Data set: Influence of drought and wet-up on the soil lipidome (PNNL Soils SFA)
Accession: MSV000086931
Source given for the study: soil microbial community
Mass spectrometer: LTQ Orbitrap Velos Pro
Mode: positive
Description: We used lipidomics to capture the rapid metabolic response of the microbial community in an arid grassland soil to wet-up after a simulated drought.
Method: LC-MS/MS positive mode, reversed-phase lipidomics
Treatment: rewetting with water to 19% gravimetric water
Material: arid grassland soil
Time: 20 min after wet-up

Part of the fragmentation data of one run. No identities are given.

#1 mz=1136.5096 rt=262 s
m/z          intensidade
326.992      100
499.009      99
517.333      88
603.275      86
585.259      84
413.008      75
431.214      71
240.956      58
689.403      54
345.070      48
671.367      46
757.355      36
861.438      33
584.469      29
1119.596     28
775.507      26
670.510      22
1118.801     13
842.609      13
929.537      13
843.409      12
756.468      11

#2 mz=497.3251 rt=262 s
m/z          intensidade
479.315      100
135.117      81
461.304      71
497.329      69
395.257      66
239.091      57
147.080      52
133.101      38
145.065      36
411.253      32
243.174      30
339.194      29
289.142      29
405.242      27
423.252      26
377.245      25
393.240      24
107.085      24
343.189      23
327.195      23
355.190      21
429.262      21

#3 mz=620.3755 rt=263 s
m/z          intensidade
507.271      100
592.404      89
521.297      83
602.345      54
535.286      29
408.247      20
575.403      19
549.348      16
544.396      13
394.136      11
295.064      11
603.338      9
390.228      7
479.277      6
422.160      5
584.348      5
517.195      5
493.313      5
576.374      5
436.152      4
476.350      4
309.194      4

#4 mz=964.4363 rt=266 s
m/z          intensidade
603.248      100
517.229      97
431.166      91
327.042      78
499.081      73
240.953      70
345.148      69
689.316      64
585.157      60
947.509      51
946.811      49
413.193      49
671.278      36
775.346      25
757.358      23
670.299      19
861.596      16
259.131      12
945.759      10
497.379      7
843.538      6
928.736      6

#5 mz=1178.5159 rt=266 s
m/z          intensidade
1160.668     100
1134.792     26
1146.438     21
599.308      19
1142.825     18
499.514      16
832.659      14
1136.134     13
1015.609     13
869.810      13
1144.227     11
733.420      11
1118.947     10
831.593      10
935.398      10
1115.183     9
850.724      9
1161.801     9
760.456      9
1153.230     8
525.495      8
696.452      8

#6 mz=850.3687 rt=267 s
m/z          intensidade
832.516      100
833.523      31
814.575      17
571.258      15
815.561      13
599.423      8
627.399      8
489.337      7
737.590      7
782.551      6
790.278      5
327.072      5
806.570      5
471.247      5
792.568      5
778.658      4
781.625      4

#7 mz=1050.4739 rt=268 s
m/z          intensidade
603.357      100
517.253      92
431.130      82
240.903      79
413.007      73
327.016      72
671.304      66
689.290      61
1033.588     54
499.252      50
585.282      49
345.093      45
757.397      40
775.433      35
584.632      27
1032.782     19
843.396      18
756.558      15
498.585      15
929.352      14
670.156      13
259.076      12

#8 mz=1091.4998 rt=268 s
m/z          intensidade
1073.605     100
1022.436     16
1059.705     13
1031.606     11
943.811      10
653.394      9
763.278      9
1082.149     8
1029.856     6
961.865      6
755.384      6
801.100      6
499.262      6
639.341      5
879.585      5
919.636      5
843.771      5
913.757      5
991.773      4
356.193      4
412.333      4
929.691      4

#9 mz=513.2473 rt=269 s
m/z          intensidade
495.287      100
335.183      40
349.137      38
477.302      10
153.038      8
147.031      8
331.158      7
171.059      7
313.108      5
317.157      5
299.142      5

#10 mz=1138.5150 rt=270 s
m/z          intensidade
327.056      100
498.977      94
586.278      89
500.189      85
413.209      78
431.060      77
604.261      76
672.241      74
517.203      67
690.318      66
328.039      66
518.300      65
758.392      65
1120.660     65
414.138      62
519.186      62
673.448      60
432.124      59
603.214      57
585.252      50
345.094      49
605.393      47

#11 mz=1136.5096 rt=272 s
m/z          intensidade
326.986      100
431.135      89
517.187      87
584.968      84
603.249      83
499.283      75
671.289      73
689.278      71
345.110      58
240.940      56
757.170      55
413.097      53
775.396      38
498.260      25
843.371      23
1119.569     21
861.403      19
412.396      18
670.202      13
1118.473     12
929.208      12
259.037      11

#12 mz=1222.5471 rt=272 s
m/z          intensidade
585.244      100
326.951      97
517.181      96
499.230      87
603.228      75
431.126      75
671.235      74
413.048      71
345.084      55
689.345      52
240.904      44
1204.731     35
843.350      35
757.489      31
775.467      28
756.790      25
861.439      24
1205.479     22
498.575      21
584.219      19
929.476      17
670.203      15

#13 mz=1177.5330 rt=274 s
m/z          intensidade
1159.704     100
431.285      51
1133.771     47
1141.785     42
1075.935     27
843.211      23
846.690      23
960.670      20
1160.362     20
774.684      20
878.604      20
578.502      19
345.076      19
1063.759     18
793.564      18
1039.201     17
1101.425     17
855.402      17
305.020      16
489.346      16
951.018      16
716.772      15

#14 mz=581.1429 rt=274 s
m/z          intensidade
563.349      100
505.940      46
562.373      39
545.354      24
513.320      23
564.293      10
521.330      9
512.387      8
549.319      7
495.334      7
537.315      6
479.354      6
511.262      5
527.496      5
544.409      5
535.426      5
493.347      5
497.294      5
523.416      5
553.464      4
536.542      4
507.119      4

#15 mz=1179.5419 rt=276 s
m/z          intensidade
1161.823     100
1136.900     38
1160.860     37
1162.720     30
1144.997     19
1119.541     17
1143.586     16
696.370      14
884.769      14
931.692      14
1107.048     12
1079.602     11
1135.969     11
997.755      9
875.754      9
828.270      9
447.234      8
1063.858     8
1089.712     8
1147.789     8
658.410      7
665.510      7

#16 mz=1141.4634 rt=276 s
m/z          intensidade
1141.464     100
625.245      15
711.283      14
797.318      13
539.209      12
883.356      10
969.391      9
453.172      9
1055.429     9
367.135      6
281.099      3

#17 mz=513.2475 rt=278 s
m/z          intensidade
495.249      100
335.154      35
349.118      30
477.274      11
153.016      7
170.999      7
147.004      7
331.091      6
299.164      6
317.121      6
313.067      4

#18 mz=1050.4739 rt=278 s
m/z          intensidade
1032.760     100
517.148      82
1033.523     81
603.334      75
327.187      68
499.257      63
241.035      58
345.099      54
431.308      51
413.135      48
585.275      47
689.510      46
671.402      42
757.397      40
775.383      35
1032.127     33
1006.822     24
1014.824     18
412.478      15
584.427      15
843.107      13
861.460      12

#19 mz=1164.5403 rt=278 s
m/z          intensidade
326.962      100
1146.736     73
431.207      72
345.131      63
413.206      55
603.340      50
499.280      49
517.271      40
241.059      40
585.329      31
671.236      29
689.282      29
584.511      23
259.044      17
1121.821     15
498.670      13
1132.690     11
1147.675     10
1128.946     9
861.520      8
757.469      8
775.518      7

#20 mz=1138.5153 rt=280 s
m/z          intensidade
327.073      100
431.245      82
518.287      79
586.202      79
672.465      79
604.400      77
241.006      70
414.260      67
500.220      66
499.049      65
328.073      60
585.152      56
413.247      52
345.161      50
605.358      48
432.254      46
690.432      45
517.235      45
603.458      43
501.248      42
757.531      39
671.304      39

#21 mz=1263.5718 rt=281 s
m/z          intensidade
1245.902     100
1219.740     50
1245.284     46
1231.722     20
1194.894     20
1161.695     18
1205.679     15
1175.800     13
721.374      11
648.474      10
1178.836     10
833.580      10
697.289      10
1227.790     9
385.264      9
1201.725     9
783.070      8
1216.981     8
900.598      8
1235.918     8
875.660      8
1099.536     8

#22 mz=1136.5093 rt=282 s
m/z          intensidade
517.266      100
327.023      84
689.367      82
431.220      76
499.169      76
671.322      66
413.156      66
240.973      63
603.410      61
585.384      56
757.348      50
345.090      43
843.253      41
861.467      30
775.230      30
412.458      25
584.696      22
1119.701     22
498.537      16
929.487      16
670.328      14
259.085      10

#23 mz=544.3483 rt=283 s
m/z          intensidade
445.276      100
516.355      66
499.342      19
526.344      16
346.227      9
397.315      9
473.273      7
417.308      5

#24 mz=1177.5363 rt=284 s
m/z          intensidade
1159.838     100
1167.276     25
1145.379     25
1124.836     20
1105.995     19
1159.179     19
1078.905     18
1146.448     15
1119.463     15
819.689      13
435.188      13
978.672      13
298.937      12
1155.184     11
607.327      10
1015.211     9
1026.761     9
965.868      9
1028.686     9
1087.577     8
663.718      8
616.815      8

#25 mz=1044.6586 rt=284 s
m/z          intensidade
661.464      100
1026.763     37
643.421      34
592.511      7
675.543      7
879.709      6

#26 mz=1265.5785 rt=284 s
m/z          intensidade
1247.755     100
1196.977     32
1233.732     29
1246.804     27
1205.639     27
916.430      19
1255.732     18
1058.757     14
805.597      13
901.470      12
671.593      12
941.690      12
733.349      11
872.497      11
1137.726     11
817.554      11
517.321      11
1197.902     11
870.482      10
923.735      10
343.978      10
640.327      10

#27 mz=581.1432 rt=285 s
m/z          intensidade
563.389      100
562.431      36
545.376      24
513.414      19
549.330      13
564.353      11
495.334      7
521.321      7
512.366      7
479.330      5
525.363      5
546.380      5
523.384      5
535.377      5
537.407      4
493.447      4
553.424      4

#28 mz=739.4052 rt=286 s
m/z          intensidade
721.468      100
671.425      66
599.344      31
683.401      21
703.491      20
720.524      19
581.330      15
665.451      9
637.388      8
653.459      7
670.611      7
722.441      6
677.506      6
702.723      5
655.430      5
681.448      5
619.487      5
711.458      5
695.475      4
707.513      4

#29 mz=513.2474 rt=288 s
m/z          intensidade
495.234      100
335.134      56
349.116      31
153.009      15
171.039      14
317.121      12
146.999      12
299.103      10
331.086      9
477.271      7
313.093      4

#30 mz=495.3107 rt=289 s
m/z          intensidade
477.287      100
459.288      14
467.317      13
439.151      9
411.245      7
393.229      6
427.227      5
435.296      4
449.274      4
396.215      4
